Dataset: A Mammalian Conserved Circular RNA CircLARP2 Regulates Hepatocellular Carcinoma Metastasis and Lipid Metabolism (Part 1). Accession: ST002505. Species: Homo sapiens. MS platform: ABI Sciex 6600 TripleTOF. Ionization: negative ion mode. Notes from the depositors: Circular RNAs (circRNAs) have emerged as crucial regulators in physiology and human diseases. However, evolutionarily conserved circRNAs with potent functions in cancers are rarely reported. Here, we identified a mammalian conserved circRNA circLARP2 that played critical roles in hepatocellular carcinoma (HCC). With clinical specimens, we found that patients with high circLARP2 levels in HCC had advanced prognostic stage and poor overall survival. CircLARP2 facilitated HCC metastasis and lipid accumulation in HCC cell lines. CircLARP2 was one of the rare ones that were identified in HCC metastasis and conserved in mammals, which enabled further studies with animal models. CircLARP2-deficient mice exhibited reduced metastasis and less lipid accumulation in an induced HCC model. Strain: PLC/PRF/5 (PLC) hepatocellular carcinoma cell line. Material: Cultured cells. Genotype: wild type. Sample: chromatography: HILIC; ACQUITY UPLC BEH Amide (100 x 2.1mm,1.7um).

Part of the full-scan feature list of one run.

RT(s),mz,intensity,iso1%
373,437.163,1.7e3,-
373,227.066,1.4e3,-
373,445.208,1.3e3,-
373,285.081,1.3e3,-
373,770.295,1.2e3,-
374,139.051,9.4e3,-
374,571.129,9.4e3,30
374,152.994,8.6e3,-
374,526.123,7.1e3,15
374,388.147,7.1e3,-
374,61.017,4.3e3,-
374,226.044,4.3e3,-
374,196.045,3.6e3,-
374,444.211,3.5e3,-
374,112.040,3.5e3,-
374,450.088,2.5e3,-
374,405.165,2.4e3,-
374,241.327,2.0e3,-
374,232.095,1.9e3,-
374,341.143,1.9e3,-
374,257.040,1.8e3,-
374,454.126,1.7e3,-
374,783.230,1.5e3,-
374,230.023,1.4e3,-
374,380.123,1.2e3,-
374,364.999,1.1e3,-
374,328.145,1.1e3,-
374,379.014,1.1e3,-
375,187.107,7.5e3,-
375,145.013,7.0e3,-
375,99.044,6.6e3,-
375,101.023,6.6e3,-
375,226.049,5.1e3,-
375,319.093,3.5e3,-
375,248.044,3.4e3,-
375,170.046,2.9e3,-
375,313.151,2.1e3,-
375,253.008,1.3e3,-
375,354.069,1.3e3,-
375,411.099,1.1e3,-
